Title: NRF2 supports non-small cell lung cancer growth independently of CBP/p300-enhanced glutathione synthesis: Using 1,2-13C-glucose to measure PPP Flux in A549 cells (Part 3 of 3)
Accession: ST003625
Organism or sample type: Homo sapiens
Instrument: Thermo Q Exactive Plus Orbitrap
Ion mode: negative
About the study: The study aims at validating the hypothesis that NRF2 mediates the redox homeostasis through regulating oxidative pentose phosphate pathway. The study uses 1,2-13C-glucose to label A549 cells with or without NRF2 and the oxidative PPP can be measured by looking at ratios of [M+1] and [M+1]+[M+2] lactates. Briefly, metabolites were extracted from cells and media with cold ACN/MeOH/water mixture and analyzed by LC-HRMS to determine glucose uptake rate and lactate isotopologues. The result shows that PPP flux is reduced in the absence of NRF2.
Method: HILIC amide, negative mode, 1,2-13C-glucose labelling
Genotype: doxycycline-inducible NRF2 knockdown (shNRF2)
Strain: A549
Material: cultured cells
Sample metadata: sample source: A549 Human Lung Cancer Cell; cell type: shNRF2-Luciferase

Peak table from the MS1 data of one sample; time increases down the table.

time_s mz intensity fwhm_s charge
50 293.180 4.8e5 3 -
51 123.019 3.5e5 3 -
51 265.148 2.3e6 3 1
51 94.003 1.0e6 3 -
51 65.013 2.6e6 15 -
51 325.184 1.6e6 3 1
51 339.200 5.4e5 3 1
51 311.169 2.0e6 3 1
52 61.017 5.1e6 2 -
52 93.008 3.2e6 3 1
52 212.979 2.3e6 59 -
52 87.002 1.1e6 4 -
52 194.905 5.2e5 5 -
52 209.085 4.1e5 3 -
53 297.153 1.0e6 3 1
53 172.991 3.8e5 4 1
53 61.987 4.7e6 4 -
53 107.024 6.5e5 2 -
53 119.024 4.6e5 4 -
54 146.965 3.4e6 9 -
54 215.002 2.3e6 3 1
54 208.934 3.6e5 7 -
54 135.970 4.8e6 3 1
54 182.009 1.6e6 3 1
54 341.179 5.0e5 3 1
54 66.009 8.8e5 3 -
54 327.164 6.7e5 3 1
55 61.987 4.8e6 4 -
55 251.096 4.2e5 4 1
55 127.000 1.1e6 3 -
55 164.899 8.4e5 4 -
55 318.905 6.7e5 3 -
55 92.995 5.3e5 4 -
55 213.963 5.1e5 3 -
55 316.908 4.9e5 3 -
56 162.902 1.3e6 4 -
56 144.991 5.8e5 3 -
56 176.997 3.7e5 5 -
56 123.901 1.9e6 1 -
56 146.907 2.2e6 4 -
56 148.906 1.0e6 3 -
56 284.268 9.8e5 6 -
57 227.038 5.7e5 3 1
57 108.019 4.6e5 7 -
57 237.839 3.5e5 4 -
57 283.264 5.2e6 6 -
57 126.904 3.7e6 1 -
57 68.994 6.8e5 3 -
57 281.249 3.9e5 49 1
58 123.901 2.8e6 5 -
58 105.954 4.6e5 5 -
58 235.841 4.0e5 3 -
58 269.131 3.6e5 3 -
58 303.765 5.2e5 3 -
58 126.904 4.1e6 1 -
58 215.837 2.2e6 4 -
58 158.060 2.1e6 2 -
58 207.865 2.0e6 4 -
58 212.834 1.7e6 4 -
58 214.832 1.7e6 4 -
58 304.770 1.3e6 3 -
58 103.955 8.7e5 6 -
58 149.944 8.1e5 5 -
58 374.245 5.7e5 2 1
58 296.798 5.0e5 4 -
58 125.096 4.9e5 2 -
58 241.217 4.7e5 7 1
58 269.249 3.9e5 57 -
58 395.701 3.5e5 3 -
58 125.899 1.2e6 6 -
58 306.769 1.0e6 3 -
58 292.802 9.4e5 4 -
58 216.830 6.6e5 4 -
58 435.805 3.5e5 5 -
59 240.058 2.1e6 2 1
59 155.001 1.9e6 27 -
59 147.946 1.7e6 5 -
59 236.879 1.1e6 5 -
59 217.835 1.0e6 4 -
59 426.839 7.2e5 6 -
59 428.837 5.7e5 6 -
59 89.940 5.4e5 7 -
59 437.803 4.4e5 4 -
59 213.022 3.0e6 3 1
59 294.800 1.3e6 4 -
59 224.027 9.5e5 2 -
59 115.938 5.5e5 5 -
59 309.205 5.2e5 2 1
59 323.190 4.9e5 2 1
59 438.807 4.6e5 4 -
59 126.904 3.7e6 2 -
59 119.975 6.8e5 4 -
59 179.034 5.8e5 3 -
60 91.029 3.2e6 3 1
60 215.002 1.1e6 4 -
60 96.008 8.4e5 4 -
60 188.986 6.1e5 3 -
60 199.170 5.9e5 5 1
60 269.049 5.1e5 3 -
60 61.987 4.2e6 3 -
60 181.991 6.7e5 4 -
60 198.113 5.4e5 3 -
60 116.927 2.8e6 4 -
60 207.012 5.2e5 3 -
60 132.867 4.1e5 9 -
60 185.027 7.0e5 4 -
60 185.154 3.8e5 59 -
60 152.985 3.5e5 4 -
61 107.024 1.1e6 4 1
61 121.040 8.0e5 3 -
61 138.029 6.2e5 2 -
61 128.996 5.3e5 4 -
61 61.987 3.9e6 3 -
61 255.033 1.5e6 3 1
61 283.985 5.3e5 3 -
61 144.044 3.7e5 3 -
62 165.040 4.1e6 2 1
62 159.065 3.6e6 5 1
62 127.000 1.2e6 11 -
62 225.062 8.2e5 2 -
62 315.229 4.1e5 3 1
62 401.078 4.0e5 5 1
62 166.040 3.8e5 2 -
62 110.024 3.4e5 5 -
62 137.023 5.9e5 4 -
62 123.055 4.6e5 9 -
62 269.139 3.8e5 5 -
62 99.019 2.4e6 1 -
62 65.013 2.1e6 2 -
62 135.044 3.4e5 5 -
63 121.028 1.2e6 3 1
63 141.029 3.4e5 4 -
63 418.256 1.3e6 3 1
63 248.080 4.8e5 3 2
63 415.282 2.2e6 3 1
63 122.035 5.9e5 6 -
63 106.040 5.9e5 3 -
63 391.237 5.3e5 3 1
63 323.234 4.3e5 3 1
63 109.040 2.8e6 3 1
63 293.176 1.5e6 3 1
63 153.981 1.2e6 2 -
63 447.135 1.1e6 3 1
63 187.952 1.1e6 5 -
63 167.931 8.7e5 5 -
63 136.051 5.6e5 2 -
63 189.950 5.2e5 5 -
63 169.061 4.7e5 3 -
63 242.150 3.9e5 2 -
63 355.260 3.5e5 3 -
63 439.222 3.5e5 2 -
64 221.129 6.0e5 3 -
64 92.024 4.1e5 3 -
64 157.122 3.7e6 2 1
64 99.019 3.3e6 3 -
64 95.024 1.4e6 3 1
64 200.049 1.1e6 2 1
64 174.022 8.1e5 3 -
64 228.044 6.4e5 2 1
64 312.006 4.8e5 2 -
64 325.007 4.0e5 2 -
64 325.106 3.6e5 2 1
64 124.990 5.3e6 4 1
64 84.950 3.1e6 4 -
64 116.927 2.7e6 4 -
64 84.008 1.1e6 3 -
64 96.959 8.2e5 3 -
64 125.899 7.4e5 5 -
64 85.003 5.6e5 4 -
64 180.033 5.2e5 3 -
65 129.091 5.4e5 47 -
65 127.050 4.4e5 3 -
65 82.029 3.5e5 10 -
65 61.987 4.9e6 3 -
66 123.901 2.0e6 3 -
66 110.975 1.1e6 1 -
66 143.070 5.6e5 5 -
66 179.034 3.5e5 5 -
67 97.039 4.7e6 2 1
67 297.147 7.4e5 3 1
67 231.943 4.7e5 2 -
67 136.891 4.3e5 4 -
67 401.266 5.4e6 3 1
67 170.118 1.9e6 3 1
67 134.894 1.3e6 3 -
67 209.949 5.0e5 2 -
67 425.206 4.3e5 2 1
67 204.981 4.2e5 4 -
67 453.228 6.4e5 3 1
67 406.245 6.4e5 3 -
67 221.081 4.6e5 3 -
68 128.941 2.0e6 3 -
68 250.892 4.2e5 3 -
68 141.016 3.3e6 2 -
68 291.041 6.6e5 3 1
68 115.920 6.3e5 3 -
68 130.938 6.0e5 4 -
68 115.003 5.2e6 3 1
68 110.975 2.8e6 4 -
68 68.013 2.0e6 1 -
